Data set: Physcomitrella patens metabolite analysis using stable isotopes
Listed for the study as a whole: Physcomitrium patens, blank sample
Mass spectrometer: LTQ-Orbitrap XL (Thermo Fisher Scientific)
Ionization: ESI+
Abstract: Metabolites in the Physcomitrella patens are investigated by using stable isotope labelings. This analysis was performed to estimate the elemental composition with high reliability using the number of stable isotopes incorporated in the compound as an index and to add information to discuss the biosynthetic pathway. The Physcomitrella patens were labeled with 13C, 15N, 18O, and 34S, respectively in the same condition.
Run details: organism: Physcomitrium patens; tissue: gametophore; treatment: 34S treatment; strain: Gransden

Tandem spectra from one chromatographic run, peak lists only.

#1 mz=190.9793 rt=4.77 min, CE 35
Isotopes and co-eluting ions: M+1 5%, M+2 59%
strong (>30%): 149.9447

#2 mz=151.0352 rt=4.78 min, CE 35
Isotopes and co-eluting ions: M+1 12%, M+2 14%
strong (>30%): 112.0468
medium (5-30%): 109.0273
weak (<5%): 130.0156 135.0439

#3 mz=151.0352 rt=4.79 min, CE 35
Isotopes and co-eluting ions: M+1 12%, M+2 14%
strong (>30%): 110.0172
medium (5-30%): 106.0162 111.0342 127.9217
weak (<5%): 107.9747

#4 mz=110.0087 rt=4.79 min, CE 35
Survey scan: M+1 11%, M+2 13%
strong (>30%): 66.0162 82.0377
medium (5-30%): 69.0484

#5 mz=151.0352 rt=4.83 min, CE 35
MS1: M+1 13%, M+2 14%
strong (>30%): 110.0117
medium (5-30%): 106.0399 111.0243 127.9655
weak (<5%): 108.0204

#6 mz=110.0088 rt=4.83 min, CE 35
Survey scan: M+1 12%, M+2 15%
strong (>30%): 66.0441 82.0215
medium (5-30%): 69.0685

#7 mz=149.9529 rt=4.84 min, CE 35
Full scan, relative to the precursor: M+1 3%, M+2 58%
strong (>30%): 105.9713
medium (5-30%): 108.9760 131.9831
weak (<5%): 104.1370 140.9911

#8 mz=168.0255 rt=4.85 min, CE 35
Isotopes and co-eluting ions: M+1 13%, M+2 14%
strong (>30%): 126.9881
medium (5-30%): 144.9597 150.0052

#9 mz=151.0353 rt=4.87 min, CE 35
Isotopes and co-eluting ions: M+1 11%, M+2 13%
strong (>30%): 109.9931
medium (5-30%): 106.0127 111.0225 127.8972
weak (<5%): 108.0062 131.9485 133.0753

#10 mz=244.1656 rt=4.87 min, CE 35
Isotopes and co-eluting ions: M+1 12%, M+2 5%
strong (>30%): 227.1814
medium (5-30%): 72.0591 175.1326 201.2345 203.0311
weak (<5%): 158.1485 173.1903 215.2513

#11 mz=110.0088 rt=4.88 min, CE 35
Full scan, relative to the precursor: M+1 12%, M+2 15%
strong (>30%): 66.0512 82.0446
medium (5-30%): 69.0812

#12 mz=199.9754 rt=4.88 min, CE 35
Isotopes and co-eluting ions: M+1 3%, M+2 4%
strong (>30%): 158.9790
weak (<5%): 176.8611

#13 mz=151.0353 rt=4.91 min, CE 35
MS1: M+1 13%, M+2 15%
strong (>30%): 109.9813
medium (5-30%): 106.0074 110.9899 128.0024 131.9223
weak (<5%): 107.9792 132.9847

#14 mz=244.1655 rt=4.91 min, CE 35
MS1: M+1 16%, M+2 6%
strong (>30%): 227.2088
medium (5-30%): 158.2013 175.1813 201.1742 203.0881 215.1569 226.0999

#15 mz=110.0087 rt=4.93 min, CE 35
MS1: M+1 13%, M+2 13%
strong (>30%): 69.0179 82.0857
weak (<5%): 70.0280 91.1279

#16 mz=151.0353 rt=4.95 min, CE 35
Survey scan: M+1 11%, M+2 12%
strong (>30%): 109.9985
medium (5-30%): 89.1197 105.9733 109.0896 111.1363 127.9924 131.9720 133.1680
weak (<5%): 108.0334

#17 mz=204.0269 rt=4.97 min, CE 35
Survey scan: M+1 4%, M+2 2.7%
strong (>30%): 163.0470
medium (5-30%): 180.9215 186.1359
weak (<5%): 129.0764 187.2008

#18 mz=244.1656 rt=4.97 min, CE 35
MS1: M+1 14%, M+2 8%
strong (>30%): 227.2137
medium (5-30%): 158.1268 173.1976 201.2076 203.0927 226.0985
weak (<5%): 175.1442 198.0574 215.2007 221.0999 228.8578 235.2525

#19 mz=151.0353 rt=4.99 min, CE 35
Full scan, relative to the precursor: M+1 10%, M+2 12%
strong (>30%): 110.0019
medium (5-30%): 89.0371 105.9706 111.0479 127.9764 131.9814 133.0868
weak (<5%): 108.0385 133.9780

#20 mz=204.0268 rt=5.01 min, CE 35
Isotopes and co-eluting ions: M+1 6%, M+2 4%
strong (>30%): 163.0424
medium (5-30%): 180.9650 186.1037
weak (<5%): 129.1579 187.1011

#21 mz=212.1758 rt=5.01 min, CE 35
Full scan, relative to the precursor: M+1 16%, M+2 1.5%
strong (>30%): 141.1368 143.1152 195.1293
medium (5-30%): 124.0711 126.1295 194.1098
weak (<5%): 169.1356

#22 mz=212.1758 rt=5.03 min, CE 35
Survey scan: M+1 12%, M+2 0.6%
strong (>30%): 143.0959 195.1266
medium (5-30%): 124.0545 126.0556 141.0520 179.0734 193.0126 194.0645 196.2088
weak (<5%): 169.1654

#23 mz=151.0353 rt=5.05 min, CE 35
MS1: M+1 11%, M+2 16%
strong (>30%): 110.1008
medium (5-30%): 89.0554 128.0161 133.1423

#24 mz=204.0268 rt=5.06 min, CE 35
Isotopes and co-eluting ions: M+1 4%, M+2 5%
strong (>30%): 163.0187
medium (5-30%): 181.0012
weak (<5%): 187.1884

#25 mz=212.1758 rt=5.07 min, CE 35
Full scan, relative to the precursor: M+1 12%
strong (>30%): 143.1771 195.1157
medium (5-30%): 72.0695 126.1264 141.0921 179.0988 193.0478 194.0539 196.2107
weak (<5%): 127.1123

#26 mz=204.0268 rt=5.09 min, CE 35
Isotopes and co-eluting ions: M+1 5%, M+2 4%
strong (>30%): 163.0022
medium (5-30%): 180.9130
weak (<5%): 186.1528 187.0567

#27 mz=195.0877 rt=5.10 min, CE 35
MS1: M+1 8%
strong (>30%): 138.1107 139.0951 155.0372
medium (5-30%): 125.1447 178.0743
weak (<5%): 127.1140 152.0554 179.0463

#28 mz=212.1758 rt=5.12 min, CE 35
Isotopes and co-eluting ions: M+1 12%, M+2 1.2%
strong (>30%): 141.1716 143.0979 195.1716
medium (5-30%): 72.0738 126.0902 194.1094

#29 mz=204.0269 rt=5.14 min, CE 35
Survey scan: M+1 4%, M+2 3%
strong (>30%): 163.0828
medium (5-30%): 180.9858
weak (<5%): 187.0145

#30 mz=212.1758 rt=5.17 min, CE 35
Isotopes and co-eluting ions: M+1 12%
strong (>30%): 141.0842 195.1599
medium (5-30%): 126.1014 194.1190
weak (<5%): 169.2161 170.9939 179.9639

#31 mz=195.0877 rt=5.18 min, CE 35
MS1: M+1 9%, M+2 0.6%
strong (>30%): 138.0493 139.0914 155.0302 178.1470
medium (5-30%): 172.9023
weak (<5%): 89.9406 134.1711 168.0711 186.8763

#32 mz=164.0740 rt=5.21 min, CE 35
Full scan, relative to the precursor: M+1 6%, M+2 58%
strong (>30%): 102.0199
medium (5-30%): 145.9941

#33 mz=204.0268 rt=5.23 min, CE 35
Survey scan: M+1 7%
strong (>30%): 163.0197
medium (5-30%): 180.9476

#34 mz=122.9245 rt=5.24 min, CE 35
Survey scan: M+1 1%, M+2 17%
strong (>30%): 81.1108 114.0777
medium (5-30%): 81.9921 88.0666 95.9789 98.0775 106.1463 111.9121 114.9913

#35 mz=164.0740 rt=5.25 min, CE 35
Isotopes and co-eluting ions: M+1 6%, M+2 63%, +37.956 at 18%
strong (>30%): 102.0348
weak (<5%): 146.0097

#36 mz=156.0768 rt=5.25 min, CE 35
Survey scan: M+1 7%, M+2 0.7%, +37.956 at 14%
strong (>30%): 110.0850
weak (<5%): 95.1126

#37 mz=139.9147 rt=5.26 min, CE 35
strong (>30%): 96.0342
medium (5-30%): 99.0456 112.0359 121.1210 122.1420
weak (<5%): 111.1001

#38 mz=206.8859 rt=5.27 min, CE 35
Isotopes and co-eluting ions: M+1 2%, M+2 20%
strong (>30%): 123.0001

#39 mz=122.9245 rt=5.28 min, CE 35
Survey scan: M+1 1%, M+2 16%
strong (>30%): 81.3518 94.4818 114.0259
medium (5-30%): 87.9876 95.3237 96.1462 102.4925 103.9122 107.2159

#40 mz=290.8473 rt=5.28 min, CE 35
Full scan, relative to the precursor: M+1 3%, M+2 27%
strong (>30%): 206.8697

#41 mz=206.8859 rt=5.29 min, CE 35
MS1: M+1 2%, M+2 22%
strong (>30%): 123.0363

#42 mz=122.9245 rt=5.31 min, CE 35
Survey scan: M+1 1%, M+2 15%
strong (>30%): 67.0641 95.1808 106.1269 114.2279

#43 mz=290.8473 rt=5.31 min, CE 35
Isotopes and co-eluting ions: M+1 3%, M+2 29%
strong (>30%): 206.9145

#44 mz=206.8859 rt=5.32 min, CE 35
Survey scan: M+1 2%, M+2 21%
strong (>30%): 123.0239

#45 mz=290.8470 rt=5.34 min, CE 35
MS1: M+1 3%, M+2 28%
strong (>30%): 206.8379
weak (<5%): 122.9350

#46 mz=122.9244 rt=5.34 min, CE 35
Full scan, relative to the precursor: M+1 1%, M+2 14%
strong (>30%): 95.2520 113.9991
medium (5-30%): 96.0592

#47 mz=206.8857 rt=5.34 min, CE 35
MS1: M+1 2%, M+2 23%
strong (>30%): 122.9420

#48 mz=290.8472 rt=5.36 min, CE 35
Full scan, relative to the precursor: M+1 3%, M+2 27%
strong (>30%): 206.8567
weak (<5%): 122.9698

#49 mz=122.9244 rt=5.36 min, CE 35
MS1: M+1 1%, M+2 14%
strong (>30%): 81.0792 95.0974
medium (5-30%): 78.9377 114.2559

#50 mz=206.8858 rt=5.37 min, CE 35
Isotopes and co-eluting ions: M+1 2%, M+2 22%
strong (>30%): 122.9325

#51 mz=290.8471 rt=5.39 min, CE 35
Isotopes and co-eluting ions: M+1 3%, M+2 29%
strong (>30%): 206.9078

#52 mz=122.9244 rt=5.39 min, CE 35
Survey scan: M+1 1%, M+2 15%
strong (>30%): 55.8755 72.9814 96.1027 113.9686

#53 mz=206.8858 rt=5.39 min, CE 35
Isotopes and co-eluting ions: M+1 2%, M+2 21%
strong (>30%): 122.8946

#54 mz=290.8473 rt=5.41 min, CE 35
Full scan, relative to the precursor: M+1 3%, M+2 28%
strong (>30%): 206.8639
weak (<5%): 123.0247

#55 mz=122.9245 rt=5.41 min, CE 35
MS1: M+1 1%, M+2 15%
strong (>30%): 96.3831 114.0031

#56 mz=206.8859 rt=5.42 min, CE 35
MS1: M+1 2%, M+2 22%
strong (>30%): 122.9119

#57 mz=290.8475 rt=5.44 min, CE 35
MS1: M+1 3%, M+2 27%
strong (>30%): 206.8486
weak (<5%): 122.9119

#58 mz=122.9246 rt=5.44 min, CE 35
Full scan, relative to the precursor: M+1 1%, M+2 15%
strong (>30%): 81.2973 82.1079 95.1471 96.1571 114.0686
medium (5-30%): 98.1997

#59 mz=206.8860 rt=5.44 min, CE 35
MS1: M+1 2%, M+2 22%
strong (>30%): 122.9337

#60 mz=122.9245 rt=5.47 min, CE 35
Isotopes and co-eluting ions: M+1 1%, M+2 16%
strong (>30%): 81.0958 113.9892
medium (5-30%): 97.0398 103.9564

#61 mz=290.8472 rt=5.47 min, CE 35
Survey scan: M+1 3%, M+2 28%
strong (>30%): 206.8814
weak (<5%): 122.9497

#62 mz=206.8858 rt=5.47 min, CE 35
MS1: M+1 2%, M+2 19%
strong (>30%): 123.0322

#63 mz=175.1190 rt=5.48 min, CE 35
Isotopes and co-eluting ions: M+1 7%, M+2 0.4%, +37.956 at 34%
strong (>30%): 60.0794 116.1004 130.1055 157.1904 158.1185
medium (5-30%): 70.0782 112.0731
weak (<5%): 114.1172 140.0429

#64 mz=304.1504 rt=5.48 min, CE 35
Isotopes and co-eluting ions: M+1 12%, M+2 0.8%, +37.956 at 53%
strong (>30%): 286.1088

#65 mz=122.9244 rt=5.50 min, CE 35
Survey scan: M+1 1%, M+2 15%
strong (>30%): 80.9711 81.9731 95.1084 95.9746 114.0278
medium (5-30%): 57.0599 93.1091 97.0279 100.1262
weak (<5%): 82.9620

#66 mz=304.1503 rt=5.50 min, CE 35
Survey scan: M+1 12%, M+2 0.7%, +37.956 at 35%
strong (>30%): 286.1856

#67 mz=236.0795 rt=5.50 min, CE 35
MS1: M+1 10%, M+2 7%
strong (>30%): 149.0216 177.0167 192.0620
medium (5-30%): 86.0790

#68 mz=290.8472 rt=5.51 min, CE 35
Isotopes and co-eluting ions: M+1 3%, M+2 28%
strong (>30%): 206.8918
weak (<5%): 122.9497

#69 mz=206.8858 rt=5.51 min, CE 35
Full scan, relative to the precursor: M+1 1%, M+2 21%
strong (>30%): 122.9369

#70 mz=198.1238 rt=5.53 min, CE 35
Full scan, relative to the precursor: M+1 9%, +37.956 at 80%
strong (>30%): 154.1939
medium (5-30%): 95.0756 155.1526

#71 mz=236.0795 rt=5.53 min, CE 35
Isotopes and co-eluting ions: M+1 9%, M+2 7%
strong (>30%): 149.0515 192.0572
medium (5-30%): 86.1146 176.9488
weak (<5%): 151.9266

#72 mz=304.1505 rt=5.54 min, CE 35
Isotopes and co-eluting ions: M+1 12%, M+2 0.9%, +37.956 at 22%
strong (>30%): 286.1652

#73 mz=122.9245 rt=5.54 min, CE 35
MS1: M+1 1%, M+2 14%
strong (>30%): 81.0454 95.0674 113.9660
medium (5-30%): 80.1058 82.1041 96.0579 105.0438
weak (<5%): 67.0827

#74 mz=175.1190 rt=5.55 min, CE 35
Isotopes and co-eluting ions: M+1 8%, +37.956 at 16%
strong (>30%): 60.0600 116.0891 130.0981 157.1476 158.1367
medium (5-30%): 112.0935 133.9540
weak (<5%): 130.9954
